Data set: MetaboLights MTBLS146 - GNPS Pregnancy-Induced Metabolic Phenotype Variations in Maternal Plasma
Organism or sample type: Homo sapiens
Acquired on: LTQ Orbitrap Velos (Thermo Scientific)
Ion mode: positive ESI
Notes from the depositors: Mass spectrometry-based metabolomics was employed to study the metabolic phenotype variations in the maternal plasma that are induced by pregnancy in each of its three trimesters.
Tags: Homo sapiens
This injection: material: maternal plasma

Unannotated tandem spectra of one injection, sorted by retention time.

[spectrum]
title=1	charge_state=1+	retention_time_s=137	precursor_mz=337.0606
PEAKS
• 319.218 | 3
• 293.165 | 12
• 291.134 | 10
• 279.151 | 65
• 278.102 | 2
• 277.189 | 2
• 275.163 | 6
• 247.113 | 90
• 235.222 | 3
• 233.108 | 19
• 221.111 | 12
• 217.104 | 64
• 213.111 | 3
• 204.031 | 75
• 203.089 | 100
• 190.093 | 2
• 178.042 | 4
• 175.109 | 24
• 160.103 | 4
• 146.045 | 4
• 138.091 | 7
• 132.076 | 8

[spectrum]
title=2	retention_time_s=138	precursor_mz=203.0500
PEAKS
• 185.164 | 64
• 184.187 | 9
• 175.031 | 14
• 172.048 | 100
• 167.053 | 5
• 160.146 | 10
• 158.177 | 92
• 157.151 | 8
• 149.934 | 4
• 144.038 | 4
• 143.094 | 54
• 132.053 | 7
• 126.129 | 32
• 125.113 | 4
• 116.122 | 43
• 115.096 | 28
• 105.076 | 2

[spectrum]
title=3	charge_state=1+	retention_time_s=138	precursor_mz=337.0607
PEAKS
• 319.130 | 3
• 293.158 | 11
• 291.145 | 11
• 279.133 | 62
• 278.111 | 2
• 277.146 | 2
• 275.154 | 6
• 247.120 | 89
• 235.147 | 3
• 233.115 | 19
• 221.102 | 12
• 217.102 | 65
• 213.169 | 2
• 204.034 | 70
• 203.102 | 100
• 178.034 | 4
• 175.128 | 23
• 160.097 | 3
• 146.078 | 5
• 138.122 | 8
• 132.050 | 9

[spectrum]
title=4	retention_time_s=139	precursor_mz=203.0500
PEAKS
• 186.078 | 15
• 185.099 | 67
• 175.085 | 16
• 174.070 | 3
• 172.104 | 100
• 171.128 | 3
• 162.110 | 3
• 161.104 | 9
• 160.206 | 23
• 159.126 | 7
• 158.112 | 85
• 150.007 | 5
• 143.100 | 49
• 133.145 | 36
• 131.063 | 5
• 129.168 | 5
• 128.157 | 3
• 127.080 | 2
• 121.077 | 5
• 116.118 | 48
• 71.025 | 2
• 70.089 | 16

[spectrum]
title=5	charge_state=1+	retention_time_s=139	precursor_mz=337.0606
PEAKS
• 293.178 | 11
• 291.144 | 8
• 279.154 | 67
• 278.237 | 2
• 277.243 | 2
• 275.185 | 6
• 247.149 | 91
• 235.129 | 3
• 233.123 | 20
• 221.139 | 12
• 217.115 | 66
• 213.216 | 2
• 204.041 | 69
• 203.127 | 100
• 189.141 | 2
• 178.059 | 4
• 175.095 | 24
• 160.063 | 3
• 146.076 | 5
• 138.101 | 7
• 132.062 | 8

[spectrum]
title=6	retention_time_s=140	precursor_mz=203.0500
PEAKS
• 186.142 | 21
• 185.158 | 64
• 184.018 | 4
• 175.181 | 12
• 172.174 | 100
• 171.192 | 4
• 160.098 | 14
• 159.171 | 14
• 158.059 | 75
• 152.816 | 4
• 150.004 | 3
• 145.932 | 2
• 143.097 | 24
• 133.131 | 38
• 125.159 | 23
• 121.138 | 3
• 114.038 | 7
• 113.061 | 5
• 104.909 | 4
• 98.064 | 6
• 71.099 | 4

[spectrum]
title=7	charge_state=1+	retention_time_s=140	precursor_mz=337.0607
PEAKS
• 319.219 | 3
• 293.153 | 13
• 291.115 | 11
• 279.152 | 64
• 278.156 | 2
• 277.174 | 3
• 275.121 | 6
• 247.149 | 90
• 235.121 | 3
• 233.085 | 21
• 221.095 | 12
• 217.098 | 62
• 213.088 | 2
• 204.031 | 74
• 203.128 | 100
• 178.051 | 4
• 175.066 | 21
• 160.106 | 4
• 146.057 | 5
• 138.115 | 6
• 132.041 | 8

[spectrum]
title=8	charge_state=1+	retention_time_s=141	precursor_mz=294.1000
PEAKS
• 248.168 | 8
• 247.165 | 8
• 161.061 | 55
• 160.051 | 100
• 133.119 | 7
• 132.096 | 18

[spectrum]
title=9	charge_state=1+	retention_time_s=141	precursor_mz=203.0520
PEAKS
• 187.981 | 3
• 186.058 | 14
• 185.105 | 86
• 183.209 | 3
• 175.070 | 14
• 174.075 | 3
• 172.203 | 100
• 160.019 | 15
• 158.987 | 8
• 158.079 | 55
• 157.044 | 7
• 147.077 | 6
• 145.987 | 3
• 145.126 | 3
• 143.122 | 31
• 133.064 | 42
• 132.064 | 4
• 130.044 | 3
• 126.146 | 22
• 125.140 | 26
• 116.134 | 45
• 115.068 | 25
• 114.082 | 6
• 107.105 | 3
• 105.126 | 4
• 104.132 | 4
• 94.993 | 3
• 71.085 | 3

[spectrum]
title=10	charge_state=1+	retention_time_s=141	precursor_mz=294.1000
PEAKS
• 248.152 | 13
• 247.165 | 6
• 161.074 | 81
• 160.072 | 100
• 133.115 | 11
• 132.105 | 19

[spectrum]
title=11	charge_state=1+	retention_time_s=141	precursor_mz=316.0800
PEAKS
• 297.187 | 3
• 271.160 | 30
• 258.160 | 8
• 256.186 | 32
• 255.258 | 8
• 253.201 | 30
• 240.125 | 2
• 239.151 | 100
• 225.178 | 15
• 213.163 | 8
• 212.147 | 3
• 211.127 | 29
• 207.147 | 9
• 199.086 | 5
• 197.125 | 3
• 195.117 | 18
• 183.076 | 4
• 168.195 | 7
• 163.209 | 8
• 156.161 | 15
• 154.115 | 23

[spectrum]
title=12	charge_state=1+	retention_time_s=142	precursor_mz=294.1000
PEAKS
• 248.123 | 12
• 247.127 | 6
• 161.066 | 78
• 160.115 | 100
• 133.087 | 10
• 132.090 | 17

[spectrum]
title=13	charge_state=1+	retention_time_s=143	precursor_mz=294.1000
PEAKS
• 248.131 | 12
• 247.150 | 5
• 161.051 | 76
• 160.083 | 100
• 133.089 | 10
• 132.079 | 17

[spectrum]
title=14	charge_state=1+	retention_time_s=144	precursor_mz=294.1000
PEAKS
• 248.123 | 11
• 247.113 | 7
• 161.035 | 70
• 160.049 | 100
• 133.095 | 9
• 132.088 | 19

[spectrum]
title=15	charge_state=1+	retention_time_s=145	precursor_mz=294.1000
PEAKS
• 248.182 | 13
• 247.173 | 7
• 161.121 | 79
• 160.116 | 100
• 133.158 | 9
• 132.148 | 20

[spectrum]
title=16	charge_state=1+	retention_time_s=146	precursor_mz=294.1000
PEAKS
• 248.164 | 9
• 247.121 | 7
• 161.061 | 59
• 160.079 | 100
• 133.112 | 8
• 132.081 | 17

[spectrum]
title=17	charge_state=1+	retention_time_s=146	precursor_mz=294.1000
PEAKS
• 248.121 | 8
• 247.135 | 7
• 161.064 | 61
• 160.083 | 100
• 133.108 | 8
• 132.088 | 17

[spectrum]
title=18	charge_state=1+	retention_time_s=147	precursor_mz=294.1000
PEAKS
• 248.137 | 11
• 247.150 | 7
• 161.048 | 77
• 160.064 | 100
• 133.100 | 10
• 132.103 | 19

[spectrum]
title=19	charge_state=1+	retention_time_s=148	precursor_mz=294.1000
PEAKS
• 248.181 | 12
• 247.161 | 7
• 161.068 | 76
• 160.112 | 100
• 133.110 | 11
• 132.108 | 18

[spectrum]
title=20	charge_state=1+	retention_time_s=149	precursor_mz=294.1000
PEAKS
• 248.136 | 11
• 247.142 | 6
• 161.070 | 69
• 160.084 | 100
• 133.097 | 8
• 132.100 | 17

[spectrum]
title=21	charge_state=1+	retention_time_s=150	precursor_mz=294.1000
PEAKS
• 248.142 | 9
• 247.104 | 6
• 161.042 | 62
• 160.079 | 100
• 133.058 | 8
• 132.067 | 17

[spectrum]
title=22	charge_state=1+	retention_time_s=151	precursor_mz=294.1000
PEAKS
• 248.146 | 11
• 247.136 | 6
• 161.051 | 82
• 160.046 | 100
• 133.088 | 11
• 132.087 | 19

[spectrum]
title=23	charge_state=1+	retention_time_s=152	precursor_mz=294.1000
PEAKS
• 248.127 | 11
• 247.112 | 5
• 161.036 | 74
• 160.059 | 100
• 133.078 | 10
• 132.058 | 18

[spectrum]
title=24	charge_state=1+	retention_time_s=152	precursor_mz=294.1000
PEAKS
• 248.154 | 7
• 247.153 | 7
• 161.057 | 53
• 160.081 | 100
• 133.082 | 6
• 132.085 | 18

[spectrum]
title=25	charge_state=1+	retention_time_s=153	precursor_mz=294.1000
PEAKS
• 248.103 | 12
• 247.088 | 6
• 161.022 | 78
• 160.061 | 100
• 133.063 | 10
• 132.050 | 19

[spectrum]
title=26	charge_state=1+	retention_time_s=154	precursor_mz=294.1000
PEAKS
• 248.110 | 5
• 247.091 | 7
• 161.043 | 37
• 160.081 | 100
• 133.080 | 5
• 132.086 | 18

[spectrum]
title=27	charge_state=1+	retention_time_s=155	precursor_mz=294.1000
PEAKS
• 248.137 | 8
• 247.117 | 7
• 161.065 | 51
• 160.085 | 100
• 133.089 | 7
• 132.120 | 17

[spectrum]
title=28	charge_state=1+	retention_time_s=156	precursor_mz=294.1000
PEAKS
• 248.152 | 10
• 247.149 | 8
• 161.072 | 59
• 160.061 | 100
• 133.105 | 7
• 132.081 | 17

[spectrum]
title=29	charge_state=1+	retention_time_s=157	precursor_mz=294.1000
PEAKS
• 248.108 | 13
• 247.118 | 6
• 161.044 | 77
• 160.038 | 100
• 133.091 | 10
• 132.078 | 19

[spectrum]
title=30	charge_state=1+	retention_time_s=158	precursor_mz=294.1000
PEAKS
• 248.141 | 10
• 247.167 | 6
• 161.062 | 74
• 160.082 | 100
• 133.099 | 10
• 132.100 | 19

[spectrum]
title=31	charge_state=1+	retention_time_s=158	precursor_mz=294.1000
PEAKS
• 248.158 | 14
• 247.148 | 6
• 161.073 | 84
• 160.081 | 100
• 133.107 | 11
• 132.125 | 19

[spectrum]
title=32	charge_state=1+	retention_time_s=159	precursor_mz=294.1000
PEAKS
• 248.127 | 9
• 247.148 | 7
• 161.055 | 59
• 160.091 | 100
• 133.082 | 8
• 132.076 | 17

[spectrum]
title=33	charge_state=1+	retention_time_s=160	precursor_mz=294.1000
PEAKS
• 248.108 | 10
• 247.136 | 7
• 161.059 | 65
• 160.065 | 100
• 133.087 | 9
• 132.075 | 17

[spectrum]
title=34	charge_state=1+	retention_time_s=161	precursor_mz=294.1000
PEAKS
• 248.151 | 12
• 247.168 | 5
• 161.097 | 82
• 160.089 | 100
• 133.116 | 10
• 132.107 | 19

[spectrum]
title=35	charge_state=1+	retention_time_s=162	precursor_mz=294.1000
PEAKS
• 248.132 | 10
• 247.135 | 7
• 161.080 | 67
• 160.078 | 100
• 133.086 | 8
• 132.085 | 18

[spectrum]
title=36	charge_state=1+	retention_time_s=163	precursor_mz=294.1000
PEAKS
• 248.127 | 11
• 247.129 | 5
• 161.091 | 81
• 160.090 | 100
• 133.098 | 10
• 132.125 | 19

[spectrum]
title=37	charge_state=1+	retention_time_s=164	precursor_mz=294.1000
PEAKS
• 248.151 | 9
• 247.149 | 7
• 161.073 | 58
• 160.051 | 100
• 133.105 | 7
• 132.082 | 17

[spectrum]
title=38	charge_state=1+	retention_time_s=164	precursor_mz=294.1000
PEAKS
• 248.141 | 11
• 247.143 | 5
• 161.065 | 81
• 160.100 | 100
• 133.116 | 10
• 132.106 | 19

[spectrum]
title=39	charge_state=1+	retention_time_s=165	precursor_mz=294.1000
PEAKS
• 248.136 | 10
• 247.115 | 6
• 161.060 | 74
• 160.066 | 100
• 133.078 | 10
• 132.077 | 18

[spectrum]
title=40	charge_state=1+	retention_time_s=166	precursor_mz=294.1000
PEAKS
• 248.141 | 11
• 247.142 | 6
• 161.050 | 72
• 160.075 | 100
• 133.091 | 10
• 132.088 | 17

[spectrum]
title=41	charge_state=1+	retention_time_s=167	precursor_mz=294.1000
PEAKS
• 248.110 | 13
• 247.173 | 6
• 161.028 | 81
• 160.061 | 100
• 133.077 | 9
• 132.074 | 18

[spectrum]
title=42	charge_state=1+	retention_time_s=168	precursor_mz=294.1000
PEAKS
• 248.136 | 12
• 247.133 | 6
• 161.067 | 77
• 160.112 | 100
• 133.111 | 11
• 132.080 | 18

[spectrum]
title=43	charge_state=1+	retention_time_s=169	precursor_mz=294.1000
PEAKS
• 248.151 | 12
• 247.098 | 6
• 161.084 | 81
• 160.093 | 100
• 133.129 | 11
• 132.108 | 21

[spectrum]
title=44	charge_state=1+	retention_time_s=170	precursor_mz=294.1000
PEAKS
• 248.139 | 12
• 247.163 | 6
• 161.089 | 70
• 160.098 | 100
• 133.086 | 9
• 132.130 | 19

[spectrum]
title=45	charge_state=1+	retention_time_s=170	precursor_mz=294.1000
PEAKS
• 248.091 | 11
• 247.125 | 7
• 161.032 | 76
• 160.008 | 100
• 133.058 | 10
• 132.074 | 18

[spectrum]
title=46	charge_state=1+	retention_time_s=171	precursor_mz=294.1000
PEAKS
• 248.135 | 12
• 247.114 | 5
• 161.057 | 79
• 160.071 | 100
• 133.107 | 10
• 132.094 | 19

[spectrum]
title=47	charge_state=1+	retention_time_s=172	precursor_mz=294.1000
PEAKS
• 248.177 | 11
• 247.147 | 7
• 161.081 | 73
• 160.069 | 100
• 133.090 | 10
• 132.085 | 17

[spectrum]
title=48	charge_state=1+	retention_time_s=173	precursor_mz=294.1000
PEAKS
• 248.116 | 13
• 247.116 | 7
• 161.078 | 83
• 160.053 | 100
• 133.103 | 11
• 132.093 | 20

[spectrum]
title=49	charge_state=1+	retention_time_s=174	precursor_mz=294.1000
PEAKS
• 248.195 | 9
• 247.178 | 7
• 161.115 | 65
• 160.134 | 100
• 133.136 | 9
• 132.136 | 17

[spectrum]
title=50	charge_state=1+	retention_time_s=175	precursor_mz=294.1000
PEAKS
• 248.164 | 9
• 247.112 | 7
• 161.064 | 62
• 160.092 | 100
• 133.089 | 7
• 132.090 | 18

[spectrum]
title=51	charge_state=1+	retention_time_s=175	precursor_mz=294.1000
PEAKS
• 248.109 | 12
• 247.122 | 7
• 161.050 | 72
• 160.019 | 100
• 133.089 | 10
• 132.086 | 20
